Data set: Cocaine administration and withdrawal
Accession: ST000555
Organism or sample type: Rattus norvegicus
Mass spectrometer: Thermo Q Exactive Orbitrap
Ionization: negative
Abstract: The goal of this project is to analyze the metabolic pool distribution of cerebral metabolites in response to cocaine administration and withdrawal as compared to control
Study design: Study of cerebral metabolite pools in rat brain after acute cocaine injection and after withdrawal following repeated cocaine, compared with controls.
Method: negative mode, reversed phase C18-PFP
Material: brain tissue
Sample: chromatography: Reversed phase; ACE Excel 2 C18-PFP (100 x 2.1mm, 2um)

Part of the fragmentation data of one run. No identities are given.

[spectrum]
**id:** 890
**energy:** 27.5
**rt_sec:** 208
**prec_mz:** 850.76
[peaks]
moz = 717.74; height = 1
moz = 730.78; height = 1
moz = 739.58; height = 100
moz = 740.46; height = 9

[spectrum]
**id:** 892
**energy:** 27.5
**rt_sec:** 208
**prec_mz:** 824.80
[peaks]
moz = 561.31; height = 3
moz = 703.04; height = 3
moz = 708.17; height = 6
moz = 709.16; height = 4
moz = 713.35; height = 7
moz = 714.04; height = 4
moz = 716.88; height = 15
moz = 717.63; height = 13
moz = 726.31; height = 4
moz = 760.69; height = 17
moz = 761.39; height = 5
moz = 765.08; height = 100
moz = 766.17; height = 5
moz = 769.48; height = 31
moz = 770.42; height = 4
moz = 785.28; height = 3
moz = 803.65; height = 8
moz = 808.68; height = 10
moz = 811.63; height = 20
moz = 812.63; height = 7
moz = 813.96; height = 3
moz = 815.75; height = 5

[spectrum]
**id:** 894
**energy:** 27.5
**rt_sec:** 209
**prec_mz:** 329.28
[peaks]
moz = 116.01; height = 2
moz = 249.14; height = 1
moz = 253.13; height = 6
moz = 254.15; height = 4
moz = 267.31; height = 4
moz = 271.12; height = 100
moz = 272.13; height = 17
moz = 284.05; height = 1
moz = 285.20; height = 5
moz = 286.25; height = 1
moz = 293.16; height = 1
moz = 311.22; height = 35
moz = 312.23; height = 7

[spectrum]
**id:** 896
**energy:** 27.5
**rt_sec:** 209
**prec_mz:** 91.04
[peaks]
moz = 59.00; height = 5
moz = 70.97; height = 7
moz = 88.93; height = 3
moz = 90.96; height = 100

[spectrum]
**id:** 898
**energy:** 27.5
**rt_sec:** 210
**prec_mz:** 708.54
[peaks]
moz = 547.77; height = 1
moz = 590.96; height = 2
moz = 596.49; height = 2
moz = 602.58; height = 1
moz = 608.66; height = 4
moz = 617.50; height = 1
moz = 647.82; height = 2
moz = 663.64; height = 5
moz = 669.29; height = 4
moz = 670.01; height = 3
moz = 675.46; height = 7
moz = 676.49; height = 2
moz = 678.57; height = 43
moz = 679.37; height = 4
moz = 684.56; height = 42
moz = 685.45; height = 4
moz = 690.18; height = 4
moz = 693.56; height = 100
moz = 694.49; height = 7

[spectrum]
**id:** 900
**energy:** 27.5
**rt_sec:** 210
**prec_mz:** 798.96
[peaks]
moz = 445.25; height = 4
moz = 506.53; height = 5
moz = 642.32; height = 4
moz = 680.26; height = 14
moz = 680.98; height = 7
moz = 709.94; height = 20
moz = 739.00; height = 37
moz = 743.34; height = 18
moz = 743.98; height = 10
moz = 757.62; height = 4
moz = 760.67; height = 15
moz = 761.49; height = 10
moz = 765.25; height = 100
moz = 766.21; height = 12
moz = 767.20; height = 5
moz = 767.87; height = 4
moz = 775.76; height = 18
moz = 778.89; height = 5
moz = 779.70; height = 7
moz = 781.43; height = 6
moz = 783.21; height = 23
moz = 785.18; height = 7

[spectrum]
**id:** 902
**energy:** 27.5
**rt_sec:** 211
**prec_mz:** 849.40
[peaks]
moz = 739.46; height = 19
moz = 760.96; height = 22
moz = 766.65; height = 4
moz = 775.27; height = 4
moz = 785.33; height = 4
moz = 789.77; height = 6
moz = 790.51; height = 5
moz = 794.28; height = 18
moz = 811.52; height = 7
moz = 812.40; height = 5
moz = 813.42; height = 3
moz = 816.08; height = 100
moz = 817.44; height = 4
moz = 818.22; height = 5
moz = 819.35; height = 3
moz = 826.70; height = 7
moz = 827.52; height = 6
moz = 830.59; height = 3
moz = 831.66; height = 5
moz = 833.63; height = 4
moz = 834.38; height = 3
moz = 839.40; height = 3

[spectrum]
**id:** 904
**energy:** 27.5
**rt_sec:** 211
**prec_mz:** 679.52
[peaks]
moz = 269.48; height = 2
moz = 462.33; height = 1
moz = 500.90; height = 2
moz = 506.86; height = 6
moz = 516.73; height = 11
moz = 559.20; height = 2
moz = 608.46; height = 4
moz = 609.31; height = 4
moz = 620.10; height = 2
moz = 625.21; height = 1
moz = 634.61; height = 2
moz = 635.37; height = 2
moz = 643.24; height = 4
moz = 645.96; height = 1
moz = 647.82; height = 2
moz = 648.51; height = 2
moz = 649.24; height = 4
moz = 652.72; height = 100
moz = 653.81; height = 2
moz = 656.49; height = 2
moz = 660.79; height = 4
moz = 664.53; height = 1

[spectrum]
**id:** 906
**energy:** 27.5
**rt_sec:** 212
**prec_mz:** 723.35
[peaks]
moz = 395.54; height = 1
moz = 667.14; height = 2
moz = 689.19; height = 6
moz = 690.24; height = 1
moz = 696.68; height = 8
moz = 697.59; height = 2
moz = 702.33; height = 2
moz = 703.47; height = 13
moz = 707.10; height = 3
moz = 707.87; height = 100
moz = 709.32; height = 1
moz = 710.07; height = 2
moz = 710.80; height = 2
moz = 711.43; height = 1
moz = 712.23; height = 8

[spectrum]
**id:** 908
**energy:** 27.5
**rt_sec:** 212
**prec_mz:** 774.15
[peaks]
moz = 702.17; height = 1
moz = 717.05; height = 4
moz = 717.79; height = 1
moz = 726.15; height = 3
moz = 752.73; height = 1
moz = 754.29; height = 22
moz = 757.98; height = 3
moz = 758.59; height = 100
moz = 760.61; height = 4
moz = 762.96; height = 7

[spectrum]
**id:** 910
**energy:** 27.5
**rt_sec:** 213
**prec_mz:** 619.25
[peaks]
moz = 467.71; height = 2
moz = 472.05; height = 2
moz = 472.65; height = 2
moz = 474.12; height = 2
moz = 477.90; height = 9
moz = 483.79; height = 11
moz = 484.82; height = 2
moz = 526.79; height = 1
moz = 527.41; height = 1
moz = 541.63; height = 2
moz = 581.59; height = 1
moz = 585.97; height = 1
moz = 597.16; height = 2
moz = 603.07; height = 20
moz = 604.01; height = 2
moz = 606.68; height = 100
moz = 608.43; height = 5
moz = 610.11; height = 16

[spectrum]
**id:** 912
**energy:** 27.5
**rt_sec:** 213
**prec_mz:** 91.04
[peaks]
moz = 58.94; height = 4
moz = 71.03; height = 6
moz = 88.95; height = 4
moz = 90.91; height = 100
